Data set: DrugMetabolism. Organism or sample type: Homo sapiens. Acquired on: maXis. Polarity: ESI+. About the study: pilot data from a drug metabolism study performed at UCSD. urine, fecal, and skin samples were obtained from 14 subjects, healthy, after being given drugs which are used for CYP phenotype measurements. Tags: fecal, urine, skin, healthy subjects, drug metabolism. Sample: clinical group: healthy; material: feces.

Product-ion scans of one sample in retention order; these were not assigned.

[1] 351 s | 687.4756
81.0292 10
117.0881 22
156.0939 27
157.1226 22
177.1203 11
185.1143 55
186.1209 39
214.1325 25
215.1440 39
233.1659 19
243.1561 17
244.1655 12
272.1817 12
273.1871 20
369.2144 11
387.2466 10
389.2576 12
445.2819 17
448.3090 10
503.3148 12
563.3702 12
620.4025 11
621.4195 11
684.4579 100
684.6292 10
684.9514 74
685.4487 59
687.4847 11

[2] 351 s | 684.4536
87.0394 12
99.0754 19
115.0710 13
121.0085 11
124.0763 10
156.0902 9
171.1081 9
185.1099 16
186.1218 17
206.1250 9
214.1370 10
215.1418 34
217.1387 9
229.1425 11
235.1584 9
244.1545 8
289.2033 15
302.2101 8
331.2556 9
366.7766 8
446.2924 10
505.3335 12
506.3477 9
511.2485 11
519.2839 10
563.3513 9
563.3796 16
684.4507 100

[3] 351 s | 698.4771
87.0398 12
102.0888 14
108.0700 17
115.0712 14
133.0839 14
157.0993 14
159.1215 13
165.0815 13
176.1306 12
218.9980 17
233.1748 17
295.1352 12
321.2380 17
337.1030 15
338.0490 14
355.0772 13
355.2972 12
415.0473 14
505.8429 12
540.1479 12
573.0906 14
651.6851 17
677.9166 14
679.5670 15
695.4264 17
695.6879 12
696.3988 17
698.4694 100

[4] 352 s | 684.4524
95.0769 7
101.1003 7
117.0884 6
121.0106 6
214.1465 8
224.1717 7
227.0557 5
229.2129 7
241.9956 5
243.1557 5
272.1822 8
280.9654 5
283.2858 6
313.1992 7
366.1612 8
395.2093 6
400.2518 8
417.1478 6
429.2654 7
475.9826 6
524.4139 6
552.4146 6
565.6995 9
616.3359 10
681.9825 5
682.4599 14
682.5001 9
684.4547 100

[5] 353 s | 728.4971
83.0845 4
99.0763 6
115.0676 4
175.1288 4
185.1143 6
186.1206 4
198.0694 5
203.1888 6
215.1540 7
233.1957 5
244.1641 6
273.1909 5
290.7204 6
297.1659 5
301.0582 4
319.2358 3
331.2095 4
359.1817 3
417.9610 4
458.2418 4
621.4489 5
651.3507 4
666.5065 5
685.4373 11
725.3797 4
725.9946 4
726.5209 8
728.4977 100

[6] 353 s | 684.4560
81.0266 5
145.0890 8
153.9840 5
185.1130 7
207.0193 5
235.1656 8
264.0064 4
265.1781 5
269.1361 9
300.2850 5
321.9005 5
330.1197 8
353.2744 5
355.0768 5
359.0325 4
373.0947 4
440.3068 6
461.1018 4
466.3419 5
498.1087 5
532.6678 5
559.1347 5
631.8088 7
655.3452 6
661.4451 6
672.8904 7
682.4893 6
684.4534 100

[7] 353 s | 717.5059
81.0253 17
101.0902 11
117.0869 76
157.1174 34
175.1314 48
177.1143 11
186.1208 100
215.1436 83
233.1697 33
244.1681 74
244.2184 12
255.1490 17
273.1844 64
274.1873 23
291.2159 19
302.2040 16
331.2314 30
332.2272 13
388.2658 11
389.2521 24
390.2471 11
390.2734 11
447.2909 30
487.3185 12
505.3403 20
575.5269 13
621.4258 18
715.5131 15

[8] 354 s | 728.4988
108.0787 2
115.0681 2
137.1015 2
157.1013 2
166.1228 2
175.1318 3
211.0970 2
215.9622 1
244.1730 2
273.1828 4
291.2128 2
303.1389 2
337.1067 6
338.1116 6
357.2917 2
371.2610 2
418.2984 2
433.0173 1
466.9346 2
472.9425 2
486.8233 2
503.9680 2
505.3397 4
555.8768 2
684.0641 2
726.0226 3
726.5269 3
728.4988 100

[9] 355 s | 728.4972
79.0596 1
117.0843 1
157.0991 1
157.1216 2
195.0916 1
195.1536 1
206.1392 1
215.1501 2
244.1617 1
264.0183 1
302.2047 3
331.2310 1
337.1116 8
355.0595 1
389.2399 1
445.2824 2
447.3112 2
470.2744 2
559.2383 2
603.4009 1
680.4376 1
718.4655 1
718.7869 2
725.0230 1
726.0148 4
726.5150 1
726.5801 1
728.4939 100

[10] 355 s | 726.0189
117.0822 49
137.1068 35
157.1226 27
175.1269 48
186.1178 41
215.1389 34
217.1010 28
233.1683 20
244.1659 20
249.0658 18
273.1985 19
291.2148 29
302.2164 30
319.2995 18
337.1071 100
340.7361 20
367.2943 20
373.9942 20
387.2971 23
447.2618 21
540.1949 22
564.4139 24
663.4528 53
663.5416 24
685.4313 46
716.1338 18
722.4561 18
726.0165 64

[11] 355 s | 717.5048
81.0254 21
99.0770 21
101.0902 15
115.0703 22
117.0867 56
157.1017 23
157.1217 14
175.1312 72
186.1216 100
215.1424 50
233.1781 30
235.1595 11
244.1662 67
273.1889 55
291.2156 13
302.2094 42
302.7060 13
331.2211 28
360.2426 15
389.2574 22
447.2903 38
448.3012 15
505.3358 32
563.3796 27
564.3733 15
621.4183 21
622.4240 11
679.4538 23

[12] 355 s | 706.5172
87.0375 13
99.0745 34
101.0902 28
108.0818 57
115.0693 12
117.0879 68
118.0903 8
137.1028 46
146.1099 9
157.1199 26
166.1255 29
175.1288 75
195.1432 8
204.1520 57
224.1743 8
233.1748 100
262.1946 33
289.1994 9
291.2181 42
320.7393 10
337.1024 13
365.1372 24
367.2696 11
378.2704 9
425.3144 12
465.3476 10
483.3495 13
541.4004 10

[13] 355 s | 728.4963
115.0689 2
117.0860 1
131.0706 1
144.0174 1
157.1033 1
175.1271 2
185.1026 1
195.8009 1
244.1663 1
291.1997 1
331.7337 2
337.1031 3
339.1046 1
363.2403 1
389.2546 1
418.2886 2
447.3134 1
505.3377 1
603.6741 1
621.4283 1
717.4982 1
721.6087 1
722.5706 1
723.7846 1
725.5279 1
726.0197 2
726.5189 4
728.4962 100

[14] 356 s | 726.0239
81.0262 36
108.0814 100
117.0894 96
135.0920 38
153.0574 34
157.0986 53
179.1448 32
197.1114 78
209.1042 32
244.1638 82
253.1642 55
301.1116 32
302.2057 34
331.2286 47
331.7315 42
337.1093 36
338.1133 47
340.7371 32
357.2559 34
389.2766 46
470.1589 45
507.3493 55
622.3918 36
632.3358 43
664.4609 43
677.6203 34
679.4669 42
706.5500 47

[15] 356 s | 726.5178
81.0254 33
115.0690 27
117.0909 42
118.0937 32
137.1039 19
175.1324 25
186.1228 79
189.1023 20
262.1969 21
291.2167 20
313.1934 23
331.1888 27
337.1043 56
351.0888 19
365.1379 25
366.9536 19
378.9593 22
447.2780 23
448.3007 24
505.3288 21
563.3738 20
630.4547 20
660.8131 19
664.4764 22
706.9370 29
717.5161 28
723.8575 21
726.5204 100

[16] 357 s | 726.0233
81.0240 47
117.0856 53
157.1028 69
161.0531 24
175.1350 31
182.8680 25
184.0912 30
186.1218 23
215.1474 50
235.1604 22
244.1640 32
331.7300 35
354.7652 26
368.2458 20
425.0318 20
446.2942 22
447.2853 24
482.8105 24
505.3371 27
521.3027 23
563.3642 29
607.3900 23
666.0191 26
679.4476 26
717.9921 40
723.4872 21
724.2341 21
726.0188 100

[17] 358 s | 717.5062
81.0247 19
99.0755 16
115.0738 23
117.0880 31
157.1037 13
175.1327 39
185.1118 19
186.1220 83
215.1449 100
233.1759 12
243.1580 20
244.1631 52
272.1812 19
273.1863 43
289.2004 14
301.1982 12
302.2077 26
302.7112 16
387.2291 17
389.2489 18
445.2754 17
447.3005 21
505.3507 32
563.3745 33
619.4008 15
679.4578 28
713.9833 27
714.4703 20

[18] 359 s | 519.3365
114.0470 6
170.1445 6
180.9221 10
187.0915 8
190.9012 12
195.0634 7
205.0471 12
235.0449 14
236.0629 6
287.8783 7
291.1121 16
347.1774 54
348.1815 27
366.8156 6
399.7542 7
403.2370 50
420.9424 5
459.3019 100
460.3069 31
461.3131 8
463.3966 6
476.8674 6
481.2765 13
482.2897 7
483.3010 9
517.3357 8
517.3911 5
517.4182 7

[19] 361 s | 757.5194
108.0749 5
157.1033 5
188.9981 4
233.1752 7
245.8253 5
251.1617 4
302.7076 4
322.2726 5
331.2128 5
367.1109 4
408.2136 5
417.2513 4
435.2283 5
437.2756 4
464.2927 6
472.9818 4
507.0667 5
600.0257 5
655.0313 4
695.6623 5
717.0611 4
753.4769 10
754.4860 5
754.5303 5
755.0352 4
755.4911 6
755.5259 6
757.5184 100

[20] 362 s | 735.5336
87.0374 14
99.0713 8
101.0930 14
108.0805 20
115.0728 20
117.0880 100
137.1038 45
157.1198 26
159.1349 12
166.1231 19
175.1308 70
176.1383 7
195.1470 18
204.1521 59
231.1571 9
233.1721 57
244.1670 7
262.1982 24
291.2167 28
300.2312 8
309.2271 9
329.2459 9
349.2619 17
367.2675 10
407.3080 9
436.3209 9
483.3598 12
541.3885 12

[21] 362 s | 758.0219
179.0712 2
186.1194 4
193.1057 2
215.1372 1
273.1820 2
301.8953 2
348.1115 2
383.2677 2
389.2519 2
447.2946 2
492.0636 2
559.5225 2
564.3651 2
601.2275 2
604.0514 2
679.4596 3
681.3376 2
728.5015 2
733.2356 2
737.5229 3
749.9915 2
754.4810 3
755.3349 2
755.4818 2
755.5457 2
756.0398 1
756.5090 9
758.0191 100

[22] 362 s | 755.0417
81.0213 36
175.1262 42
186.1227 100
211.8789 32
233.1714 66
244.1611 36
273.1890 36
305.8624 67
322.2222 37
360.2573 33
389.2402 49
419.2155 48
446.0461 32
447.2891 48
505.3347 55
506.3372 32
560.8734 40
563.3831 34
585.4478 52
621.4240 45
649.1476 32
659.9958 33
691.5681 32
714.0601 75
745.1629 33
747.5516 37
753.4460 67
753.4874 79

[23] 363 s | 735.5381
87.0380 14
99.0762 18
101.0912 19
108.0815 31
115.0702 43
117.0869 66
137.1046 32
157.1222 12
166.1225 30
175.1316 100
176.1303 11
177.1330 7
195.1451 8
204.1539 67
216.1634 7
233.1736 84
234.1783 13
262.1942 52
291.2158 34
309.2313 8
320.2367 22
349.2631 19
367.2681 11
371.7438 8
378.2805 9
483.3339 9
539.3802 7
541.3948 11

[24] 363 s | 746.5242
81.0252 42
115.0733 36
117.0871 75
157.1006 57
159.1385 27
175.1285 54
185.1145 25
186.1221 100
206.1429 27
214.1354 27
215.1437 93
233.1760 41
235.1584 36
244.1659 87
273.1878 71
291.2157 39
302.2012 60
313.1963 27
331.2296 30
360.2460 27
389.2502 68
445.2787 28
447.2943 71
505.3359 63
621.4160 44
622.4222 27
679.4680 36
680.4529 27

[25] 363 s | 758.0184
100.0643 2
133.0797 2
143.1035 1
175.1329 3
186.1209 5
196.0795 1
215.1246 1
233.1774 2
244.1254 1
254.9507 2
273.1882 2
349.0884 1
371.2349 1
449.2974 1
494.8922 1
505.3238 1
563.3766 2
679.4409 1
699.0785 1
703.5036 1
737.4526 1
753.7986 1
755.0405 3
755.5340 5
756.0350 1
756.0645 2
756.5106 20
758.0193 100

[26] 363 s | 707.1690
223.0642 4
224.0663 4
225.0421 4
269.9835 2
272.9922 3
297.0804 3
298.0783 3
299.0695 3
300.0661 8
338.1088 2
355.0703 4
356.0744 3
357.0694 6
359.0233 4
365.1333 3
366.1385 5
371.1028 9
372.0984 5
373.0887 5
374.1019 4
429.0880 3
431.0837 11
432.0859 4
445.1299 4
447.1190 7
448.1224 3
647.4225 3
707.1676 100

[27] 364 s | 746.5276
81.0251 21
99.0751 16
101.0900 18
115.0730 23
117.0849 44
157.1032 15
159.1354 15
175.1307 36
186.1222 71
214.1338 18
215.1434 50
233.1758 26
244.1646 96
273.1867 100
301.1992 13
302.2065 37
302.7145 13
331.2266 30
360.2476 14
389.2520 24
390.2598 16
447.2936 32
505.3385 38
563.3692 17
621.4142 27
622.4210 15
679.4614 25
737.5024 19

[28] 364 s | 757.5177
99.0725 1
115.0719 1
137.1044 1
157.1006 1
175.1336 2
186.1216 1
214.1324 1
233.1776 1
244.1658 3
273.1881 2
302.2110 1
389.2467 1
389.7745 1
503.3237 1
505.3354 1
506.3380 1
563.3822 1
631.0631 1
651.2134 1
719.9617 1
721.3630 1
753.8108 1
754.4732 2
755.0422 3
755.5406 5
757.5170 100

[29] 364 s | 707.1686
223.0627 4
225.0575 7
231.0788 3
240.8931 2
265.1645 2
297.0832 3
299.0528 3
355.0656 6
356.0644 4
357.0712 5
358.0737 4
365.1363 6
366.1514 3
371.0987 11
372.0981 8
373.0960 8
374.1025 9
429.0760 2
430.0836 6
431.0877 4
432.0819 5
445.1198 6
446.1240 4
447.1196 5
448.1094 3
537.2498 3
671.1740 2
707.1699 100

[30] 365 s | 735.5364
87.0368 14
99.0744 9
101.0907 11
108.0812 19
115.0713 23
117.0870 50
137.1032 31
157.1190 13
159.1319 6
166.1260 20
175.1312 67
195.1450 21
204.1539 23
231.1573 6
233.1746 100
234.1779 6
262.1946 24
263.1966 10
289.2009 6
291.2145 33
291.7199 7
309.2207 8
320.2352 11
349.2548 9
367.2685 11
407.3026 6
425.3167 6
483.3528 8

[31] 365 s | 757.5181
99.0375 1
101.0920 2
157.0987 2
175.1381 1
185.1219 1
205.1833 1
206.1357 1
215.1422 3
233.1726 1
244.1544 1
267.1753 1
302.2086 2
313.1979 1
331.2386 1
332.2669 1
337.2329 1
360.2592 1
389.2844 1
389.7685 1
418.2909 2
506.2996 1
563.3795 2
619.3932 1
738.5180 1
754.5146 1
755.0344 2
755.5265 3
757.5187 100

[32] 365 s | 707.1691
108.0805 4
223.0608 8
224.0556 4
285.0104 3
287.0119 3
297.0803 4
302.2032 3
355.0600 5
355.0727 5
357.0675 8
359.0681 5
361.0287 5
365.1114 5
365.1343 7
366.1353 3
372.0988 4
373.0944 11
374.0895 4
383.7863 3
429.0866 5
431.0925 5
446.1302 6
447.1144 5
519.1453 4
539.0253 3
684.0468 3
704.2015 5
707.1651 100

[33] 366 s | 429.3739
114.0598 5
118.8365 7
170.0518 4
180.9800 5
212.9991 10
213.0409 6
214.9798 4
288.9677 3
295.0676 5
303.2740 4
304.7716 3
304.9984 8
344.1935 4
354.8369 4
369.2223 5
369.3532 4
370.7815 5
383.0743 6
386.7489 4
411.3669 12
412.3670 7
415.7542 6
429.3759 100

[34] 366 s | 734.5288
81.0259 11
81.0635 10
87.0387 29
99.0776 26
101.0899 17
108.0825 65
117.0855 53
137.1027 59
157.1189 33
158.1234 7
159.1342 11
166.1277 58
175.1297 53
177.1378 9
195.1470 10
200.1171 21
204.1540 61
233.1761 100
253.1902 10
262.2007 20
287.1790 16
291.2202 22
320.2424 11
337.1125 7
367.2679 9
407.3033 14
483.3448 15
718.7413 9

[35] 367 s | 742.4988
81.0246 23
99.0755 23
115.0695 20
157.0969 14
175.1297 23
177.1177 20
186.1225 37
192.0833 14
214.1320 17
215.1416 43
224.1624 12
226.0279 13
244.1647 46
273.1832 28
302.6917 12
330.7257 13
359.0422 13
360.2450 15
387.2440 14
389.2481 28
433.2998 18
447.2930 20
563.3680 15
679.4332 13
679.4796 12
737.5101 26
740.5117 16
742.4966 100

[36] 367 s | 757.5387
81.0271 24
87.0381 22
97.0555 27
112.0126 28
117.0913 48
186.1221 51
190.8939 34
203.0958 25
258.1727 31
310.2231 35
337.1040 100
357.1548 25
392.0736 24
397.7742 23
442.3004 25
503.3091 24
563.3937 25
627.5057 22
692.7056 23
696.8439 24
737.5140 24
738.5115 22
745.1077 23
753.4740 23
755.0410 30
755.4851 56
755.5604 28
756.0202 36

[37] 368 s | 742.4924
81.0248 24
101.0938 12
115.0706 18
156.9493 15
166.1272 12
175.1311 25
200.1197 14
229.1520 13
235.1570 13
262.1722 12
273.1852 14
302.2012 12
327.0684 16
331.2241 20
332.2446 18
337.0904 23
359.8288 17
389.2573 15
447.2963 21
468.3128 12
501.7989 16
534.3480 12
599.4756 15
621.4163 14
633.6024 12
707.3761 12
739.5663 18
742.4844 100

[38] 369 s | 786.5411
85.0602 5
115.0732 6
125.0766 4
131.0665 4
159.1333 4
186.1247 6
230.2158 4
233.1730 4
263.0941 5
293.2047 5
331.7325 4
338.1111 4
341.1465 4
365.1388 23
389.2574 7
419.1783 5
441.2897 4
535.4813 4
563.3936 4
578.8395 4
615.7031 4
700.2625 7
706.9156 5
737.7106 4
742.9536 4
745.5573 6
784.5973 10
786.5341 100

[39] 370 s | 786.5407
117.0887 2
121.0242 3
153.0915 2
244.1659 3
284.9978 2
297.0922 4
310.2173 4
337.1129 4
340.2224 3
345.1076 3
365.1424 6
368.7560 2
389.2588 2
427.2749 3
441.2992 3
447.9182 4
477.2120 3
616.1124 2
656.6800 3
686.7285 3
690.9818 3
748.5222 3
758.5632 2
761.9466 3
777.0795 4
784.0403 3
784.5558 6
786.5432 100

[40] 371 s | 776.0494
81.0258 33
87.0374 29
99.0744 23
101.0895 30
115.0702 29
117.0883 61
175.1308 62
177.1194 17
185.1135 21
186.1217 56
215.1459 57
233.1774 54
244.1642 100
251.1866 17
273.1830 50
291.2172 18
302.2066 66
302.7076 29
331.2267 42
332.2319 18
389.2535 43
445.2813 34
447.2889 48
476.3374 17
505.3352 37
563.3806 28
620.4063 17
621.4114 58

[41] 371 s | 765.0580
75.0359 18
79.0574 10
87.0381 34
99.0748 28
100.0919 11
101.0933 31
108.0861 23
115.0724 19
117.0871 69
157.1175 35
159.1417 13
166.1252 34
175.1298 100
176.1351 13
195.1475 16
204.1540 47
224.1672 16
233.1743 69
251.1839 12
262.1915 38
291.2135 45
291.7183 15
309.2281 31
320.2421 15
349.2538 24
367.2684 19
407.3012 12
425.3094 10

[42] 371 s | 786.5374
101.0903 1
117.0871 2
215.1390 1
244.1696 2
273.2019 1
276.8040 2
281.1828 2
302.2089 3
389.2692 3
409.2908 1
447.2883 3
448.3134 2
503.3262 1
508.3129 1
673.2012 2
675.5005 2
679.4385 2
680.4917 1
735.8251 2
737.5020 2
754.0665 2
776.0732 2
779.2147 2
783.5537 2
784.0630 5
784.4850 2
784.5295 2
786.5411 100

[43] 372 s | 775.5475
81.0239 19
87.0390 34
101.0914 22
115.0710 39
117.0873 56
157.0985 38
175.1295 43
185.1148 29
186.1226 100
215.1432 63
233.1740 21
243.1548 17
244.1668 31
273.1867 32
302.2091 46
309.2294 16
313.1942 16
331.2274 29
387.2357 19
389.2549 41
447.2924 45
505.3411 27
506.3249 15
545.3682 15
563.3726 19
564.3764 16
621.4160 23
679.4649 28

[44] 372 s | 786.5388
81.0235 1
99.0733 1
101.0904 2
157.0973 1
157.1217 2
186.1246 2
204.1626 2
215.1382 1
273.1874 3
275.1992 1
280.1762 2
302.2049 1
331.2339 2
360.2498 1
389.2459 2
445.2678 1
447.2837 2
532.1972 2
534.8995 1
593.9559 1
621.4202 1
677.4376 2
679.4677 1
758.0648 1
766.3571 1
784.0666 8
784.5667 4
786.5389 100

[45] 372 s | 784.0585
157.1000 25
175.1332 30
213.1057 25
215.1469 33
291.2192 31
296.9159 28
302.2140 26
302.7133 49
331.2319 42
340.2386 31
349.2612 31
365.1348 47
369.7468 28
389.2555 51
435.0942 25
445.2879 27
468.2362 25
488.8167 25
563.3904 31
565.3911 27
621.4028 28
659.5938 25
692.4811 25
720.7901 32
737.4963 29
776.5576 25
781.1771 31
784.0489 100

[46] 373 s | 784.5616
115.0669 26
157.1167 30
175.1294 28
179.0771 28
186.1234 30
202.0898 38
215.1393 33
244.1813 24
302.7080 54
323.0307 24
331.2319 24
351.8360 26
366.1418 23
371.2472 24
389.7734 27
417.0505 23
447.2993 34
505.3430 62
542.1206 23
574.6281 24
621.4288 35
651.5097 28
736.4650 50
737.4952 56
768.2092 26
772.1780 32
782.9639 23
784.5638 100

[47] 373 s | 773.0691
99.0753 33
101.0932 20
117.0859 49
157.1012 52
175.1317 28
186.1230 65
206.1416 30
215.1440 63
233.1750 57
235.1593 23
244.1659 100
273.1852 91
291.2158 26
302.2068 43
331.2209 44
371.2482 23
387.2368 25
389.2513 52
445.2743 26
447.2929 31
505.3322 53
563.3733 46
619.4042 20
621.4141 30
679.4636 46
737.5090 27
738.4891 22
771.5189 23

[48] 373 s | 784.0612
81.0262 30
117.0906 28
118.0774 23
124.0865 25
147.0642 24
175.1327 34
185.1145 43
186.1188 73
244.1680 39
260.9479 24
262.1974 29
280.1989 27
302.7077 23
360.7567 26
389.2447 25
400.7312 25
476.8256 24
509.4622 37
511.0924 25
563.3721 24
621.4227 48
638.0540 26
686.4701 26
735.4741 24
775.5572 41
776.5129 33
782.0871 41
784.0651 100

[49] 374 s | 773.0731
81.0256 43
101.0891 22
115.0698 60
117.0876 73
157.1031 40
175.1308 88
186.1210 45
206.1392 24
215.1444 54
233.1747 68
244.1632 100
272.1781 17
273.1835 80
302.2061 78
302.7095 24
331.2274 40
389.2498 58
427.3036 17
447.2913 32
505.3369 61
561.3635 17
563.3746 68
621.4053 23
621.4277 30
622.4335 25
679.4614 22
737.4988 54
771.5112 82

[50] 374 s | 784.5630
81.0235 33
175.1317 51
186.1142 28
190.9005 53
206.1369 33
243.1557 30
276.1948 35
302.7056 49
305.2062 28
331.2211 40
337.1073 37
338.2758 29
365.1413 49
369.2981 29
387.2373 36
418.3040 32
447.8160 31
503.3240 46
505.3315 29
531.7125 28
757.0305 33
765.9684 32
773.5821 35
776.0496 34
781.1736 43
781.5101 47
782.1867 43
784.5607 100

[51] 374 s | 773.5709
99.0770 24
101.0930 16
115.0711 26
117.0862 31
175.1297 36
185.1141 16
186.1219 100
215.1450 42
233.1724 27
243.1518 12
244.1643 63
273.1871 39
302.2079 37
331.2276 13
387.2352 12
389.2504 54
445.2714 14
447.2958 31
503.3284 16
505.3372 41
563.3769 35
619.4122 16
621.4200 24
622.4230 20
679.4561 13
737.4952 17
771.5098 40
772.0212 54
